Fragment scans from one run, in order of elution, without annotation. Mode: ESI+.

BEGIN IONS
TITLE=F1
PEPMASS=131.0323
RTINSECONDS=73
108.016 100
107.951 39
99.011 21
89.940 13
78.013 11
62.990 7
93.059 6
118.968 6
93.864 6
END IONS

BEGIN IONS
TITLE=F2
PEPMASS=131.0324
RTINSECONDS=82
108.016 100
99.011 33
107.950 28
89.940 23
125.961 12
71.929 9
118.967 9
72.937 5
END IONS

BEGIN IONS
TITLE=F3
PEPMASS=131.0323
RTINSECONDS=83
71.929 100
108.016 68
107.950 58
89.940 51
72.937 21
99.011 19
78.013 16
125.960 13
101.006 13
118.968 12
53.900 9
END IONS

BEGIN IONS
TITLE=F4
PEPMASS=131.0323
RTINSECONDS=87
108.017 100
107.950 26
99.011 24
89.940 24
125.961 22
71.929 12
78.013 7
END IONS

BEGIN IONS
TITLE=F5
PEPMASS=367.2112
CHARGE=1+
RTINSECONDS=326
337.154 100
160.076 41
214.945 39
201.101 10
93.020 5
64.042 5
273.343 4
267.150 4
293.130 4
58.954 4
END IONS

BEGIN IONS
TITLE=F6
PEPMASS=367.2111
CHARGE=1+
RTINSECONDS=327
160.076 100
337.154 45
201.102 17
213.101 8
267.147 6
309.160 5
314.199 4
141.846 4
289.908 4
END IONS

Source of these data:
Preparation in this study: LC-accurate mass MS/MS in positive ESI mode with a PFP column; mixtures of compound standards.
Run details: material: mixture of reference compounds (metabolites and exposome chemicals); method: positive ESI, PFP column; run type: standard
Study: 2022 CASMI Contest - Raw Data
MassIVE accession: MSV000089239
